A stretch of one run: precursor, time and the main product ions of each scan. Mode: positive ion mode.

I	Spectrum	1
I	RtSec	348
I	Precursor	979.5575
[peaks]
195.0353:100%
979.5679:56%
196.0372:11%
785.5198:6%
785.6000:5%
//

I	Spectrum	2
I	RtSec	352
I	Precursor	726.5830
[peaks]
667.4851:100%
543.4915:61%
666.4793:12%
542.4909:11%
//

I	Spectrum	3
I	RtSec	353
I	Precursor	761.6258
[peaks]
703.5728:100%
184.0741:30%
761.6235:14%
//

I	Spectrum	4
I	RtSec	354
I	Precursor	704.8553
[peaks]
184.0741:100%
185.0766:38%
686.5641:13%
125.0007:9%
702.3229:7%
184.9638:6%
86.0983:4%
//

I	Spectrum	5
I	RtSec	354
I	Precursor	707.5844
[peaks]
707.5818:100%
184.0737:21%
185.0765:11%
186.0775:11%
187.0811:2%
689.5837:1%
704.5891:1%
503.5043:1%
704.5643:1%
125.0014:1%
//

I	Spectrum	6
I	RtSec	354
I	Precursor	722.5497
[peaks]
722.5450:100%
502.4992:9%
520.5090:8%
693.0093:7%
682.4329:3%
462.7954:2%
184.0734:2%
280.2653:2%
521.5075:2%
720.2142:2%
//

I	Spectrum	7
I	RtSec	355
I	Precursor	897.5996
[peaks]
703.5715:100%
184.0734:21%
897.5987:19%
//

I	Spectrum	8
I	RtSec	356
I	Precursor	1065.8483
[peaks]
703.5706:100%
725.5521:84%
1065.8402:30%
184.0727:16%
666.4871:14%
542.4943:7%
667.4699:4%
//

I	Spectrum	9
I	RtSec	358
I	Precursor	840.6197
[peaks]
782.5643:100%
840.6178:14%
184.0743:13%
//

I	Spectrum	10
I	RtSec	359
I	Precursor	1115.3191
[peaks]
1115.3198:100%
725.5524:17%
703.5701:15%
704.5561:4%
703.6249:4%
804.5442:4%
763.5565:4%
744.5560:3%
782.5869:3%
184.0771:3%
//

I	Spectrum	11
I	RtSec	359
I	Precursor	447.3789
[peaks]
447.3752:100%
195.0364:62%
253.0901:30%
165.0903:21%
401.3636:12%
429.3777:11%
371.0534:10%
389.0631:9%
116.9679:9%
139.0749:8%
//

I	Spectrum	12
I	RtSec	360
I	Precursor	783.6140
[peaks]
184.0737:100%
185.0764:34%
781.0598:13%
125.0000:6%
//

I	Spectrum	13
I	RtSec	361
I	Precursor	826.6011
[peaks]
768.5505:100%
826.5923:54%
184.0728:16%
//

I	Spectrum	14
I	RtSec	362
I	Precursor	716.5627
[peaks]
716.5571:100%
698.5573:40%
184.0734:20%
536.4993:16%
264.2681:15%
575.4923:14%
518.4903:11%
575.5137:6%
520.5135:4%
506.4924:3%
//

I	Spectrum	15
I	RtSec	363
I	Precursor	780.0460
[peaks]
184.0726:100%
596.4788:13%
720.4665:8%
778.0620:5%
597.4811:5%
//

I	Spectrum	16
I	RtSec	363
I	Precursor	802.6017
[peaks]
744.5498:100%
184.0735:16%
743.4582:11%
619.4662:10%
219.1736:8%
//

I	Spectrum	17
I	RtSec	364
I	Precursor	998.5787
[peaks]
804.5572:100%
804.5197:26%
745.4789:21%
751.5562:13%
998.5743:12%
//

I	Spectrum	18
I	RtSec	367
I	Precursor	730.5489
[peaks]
184.0748:100%
185.0774:22%
712.5777:7%
//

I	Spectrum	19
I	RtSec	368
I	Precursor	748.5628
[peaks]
748.5699:100%
184.0718:13%
546.5219:11%
719.0302:11%
528.5294:2%
740.5771:2%
731.5294:2%
528.5054:2%
497.4881:2%
731.5541:1%
//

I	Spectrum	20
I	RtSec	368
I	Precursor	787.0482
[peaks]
787.0515:100%
184.0734:30%
729.5953:27%
478.3232:7%
550.3300:7%
668.4947:5%
708.4406:5%
186.0784:5%
712.2705:4%
550.3023:4%
//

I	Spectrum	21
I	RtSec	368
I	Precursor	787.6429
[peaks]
729.5848:100%
184.0738:34%
727.5703:26%
728.4644:5%
//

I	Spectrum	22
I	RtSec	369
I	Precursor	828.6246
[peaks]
769.4741:100%
645.4822:83%
770.5625:18%
623.5016:13%
146.9823:4%
//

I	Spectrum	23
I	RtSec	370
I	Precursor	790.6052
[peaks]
732.5513:100%
790.5969:21%
184.0740:18%
369.3519:4%
//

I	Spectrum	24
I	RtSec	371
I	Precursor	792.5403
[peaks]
792.5502:100%
734.5543:91%
184.0739:16%
733.5560:13%
733.4768:6%
609.4908:5%
//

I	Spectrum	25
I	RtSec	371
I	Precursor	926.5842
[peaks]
732.5514:100%
926.5778:27%
184.0737:12%
//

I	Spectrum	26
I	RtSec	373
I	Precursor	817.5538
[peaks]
759.5684:100%
184.0734:17%
806.5657:10%
758.5627:8%
//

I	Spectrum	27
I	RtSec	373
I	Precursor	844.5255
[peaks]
844.5239:100%
786.5785:37%
785.4474:19%
785.5685:6%
184.0738:5%
783.5669:2%
186.0773:2%
//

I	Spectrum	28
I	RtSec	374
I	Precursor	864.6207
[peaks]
806.5674:100%
864.6166:17%
184.0742:12%
//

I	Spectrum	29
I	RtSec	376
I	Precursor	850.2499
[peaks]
850.2483:100%
355.0698:49%
371.1021:37%
782.5652:22%
445.1208:20%
815.2086:18%
429.0878:17%
341.0189:14%
184.0736:9%
281.0473:7%
//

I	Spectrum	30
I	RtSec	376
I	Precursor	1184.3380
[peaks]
804.5519:100%
782.5576:87%
1184.3242:38%
805.5509:25%
780.5567:22%
758.5620:19%
783.5687:15%
184.0689:11%
759.5483:10%
828.5391:9%
//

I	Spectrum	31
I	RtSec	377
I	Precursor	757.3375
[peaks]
184.0733:100%
755.1196:7%
185.0745:6%
//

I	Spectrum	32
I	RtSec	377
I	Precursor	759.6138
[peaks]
184.0735:100%
185.0756:38%
757.1383:23%
125.0006:12%
184.9628:8%
497.3430:6%
184.8514:5%
86.0981:5%
496.3377:5%
576.5046:4%
//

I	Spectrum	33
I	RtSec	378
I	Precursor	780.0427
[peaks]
759.5681:100%
758.5656:72%
760.5695:47%
184.0731:46%
721.4725:24%
597.4820:17%
185.0766:5%
575.5009:5%
//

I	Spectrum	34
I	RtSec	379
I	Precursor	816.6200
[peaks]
758.5671:100%
184.0739:15%
816.6204:14%
//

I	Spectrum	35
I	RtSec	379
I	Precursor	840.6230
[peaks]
782.5669:100%
840.6196:16%
184.0725:15%
//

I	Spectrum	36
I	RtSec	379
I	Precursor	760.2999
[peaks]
184.0737:100%
185.0765:46%
186.0781:20%
758.1346:10%
125.0003:8%
//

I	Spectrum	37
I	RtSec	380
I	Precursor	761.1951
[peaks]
184.0739:100%
185.0766:38%
186.0779:22%
125.0003:4%
//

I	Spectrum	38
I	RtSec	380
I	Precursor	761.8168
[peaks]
184.0739:100%
185.0768:52%
186.0782:41%
759.1331:9%
187.0812:6%
124.9998:4%
//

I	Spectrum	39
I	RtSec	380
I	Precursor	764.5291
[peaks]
579.5327:100%
623.5015:96%
764.5271:74%
//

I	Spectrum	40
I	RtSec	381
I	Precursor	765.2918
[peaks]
624.5053:100%
580.5369:97%
579.5326:33%
623.5035:14%
//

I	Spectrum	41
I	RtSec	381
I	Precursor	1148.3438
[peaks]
780.5462:100%
758.5642:76%
1148.3314:20%
781.5471:9%
759.5723:6%
184.0729:6%
721.4817:4%
//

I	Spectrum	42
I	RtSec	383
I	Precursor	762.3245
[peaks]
184.0736:100%
186.0773:55%
185.0764:50%
187.0810:10%
759.5764:6%
760.1359:6%
//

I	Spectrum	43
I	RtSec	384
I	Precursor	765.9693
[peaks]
580.5347:100%
579.5325:37%
624.5060:18%
581.5383:9%
625.5079:5%
184.0724:4%
//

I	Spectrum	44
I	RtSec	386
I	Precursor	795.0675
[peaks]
784.5776:100%
786.5867:74%
184.0732:67%
785.5830:59%
781.5502:42%
787.6110:32%
759.5818:29%
787.5831:24%
758.5724:23%
780.5432:20%
//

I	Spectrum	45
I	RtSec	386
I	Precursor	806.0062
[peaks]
785.5828:100%
184.0738:68%
784.5798:58%
747.4905:46%
786.5908:37%
623.4971:31%
747.5662:24%
601.5099:8%
185.0769:5%
146.9820:5%
//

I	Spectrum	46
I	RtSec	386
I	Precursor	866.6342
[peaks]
808.5806:100%
866.6315:18%
184.0732:12%
//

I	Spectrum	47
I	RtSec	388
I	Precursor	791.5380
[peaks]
184.0737:100%
606.5511:71%
650.5215:51%
185.0770:13%
784.5881:10%
605.5478:8%
758.5717:5%
782.5737:5%
//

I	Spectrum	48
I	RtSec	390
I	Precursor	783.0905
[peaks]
184.0741:100%
780.5485:7%
758.5673:6%
185.0773:6%
759.5671:6%
781.5490:6%
//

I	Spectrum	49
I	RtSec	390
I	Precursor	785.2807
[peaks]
184.0741:100%
185.0764:28%
783.0703:13%
125.0009:9%
184.9638:6%
86.0986:4%
//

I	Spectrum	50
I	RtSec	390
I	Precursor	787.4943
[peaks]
184.0744:100%
185.0771:44%
186.0790:29%
785.0640:7%
784.5853:6%
785.5891:6%
772.5834:5%
//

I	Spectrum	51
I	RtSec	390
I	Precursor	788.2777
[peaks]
184.0739:100%
185.0770:43%
186.0786:34%
785.5925:19%
773.5944:19%
784.5894:13%
772.5764:11%
786.5905:8%
774.5840:6%
187.0818:6%
//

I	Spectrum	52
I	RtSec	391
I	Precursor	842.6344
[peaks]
784.5804:100%
842.6340:14%
184.0739:13%
//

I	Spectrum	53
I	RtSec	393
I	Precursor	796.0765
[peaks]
184.0735:100%
784.5806:52%
785.5883:43%
796.0678:9%
747.4946:9%
579.5352:8%
623.4996:8%
748.4987:7%
624.5047:5%
//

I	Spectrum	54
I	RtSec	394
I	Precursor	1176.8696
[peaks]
784.5822:100%
785.5873:49%
1176.8577:17%
184.0730:8%
//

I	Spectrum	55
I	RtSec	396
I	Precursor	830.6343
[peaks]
772.5809:100%
184.0732:13%
771.4871:7%
647.4948:6%
//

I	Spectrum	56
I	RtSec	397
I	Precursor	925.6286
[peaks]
731.6021:100%
925.6318:19%
184.0728:18%
//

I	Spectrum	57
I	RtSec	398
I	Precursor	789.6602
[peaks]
731.6035:100%
184.0735:34%
730.4855:19%
784.5835:5%
772.5761:4%
//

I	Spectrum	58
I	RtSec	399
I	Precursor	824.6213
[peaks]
766.5718:100%
184.0731:17%
//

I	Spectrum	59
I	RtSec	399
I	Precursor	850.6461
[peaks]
792.5874:100%
184.0734:12%
//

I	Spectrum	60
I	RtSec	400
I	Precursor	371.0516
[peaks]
195.0362:100%
310.9859:26%
116.9688:25%
329.0196:16%
354.3350:7%
159.0217:6%
268.2638:6%
59.0672:6%
184.8590:5%
353.0517:5%
//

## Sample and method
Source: Homo sapiens
Study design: Plasma from patients with treatment-resistant depression undergoing electroconvulsive therapy was profiled by untargeted LC-MS. Samples were taken before the first ECT treatment and about 3 weeks later, before the tenth treatment, to look for biomarkers of treatment response.
Run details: clinical group: treatment-resistant depression; time: about 3 weeks, before tenth ECT; method: QTOF positive mode; treatment: electroconvulsive therapy; material: blood plasma
Title: Metabolomics Workbench ST000775 - GNPS - Michigan Biomarkers for Refractory Depression (Bluebird) metabolomics pilot study
Tags: Metabolomics Workbench, ST000775, MS analysis
Accession: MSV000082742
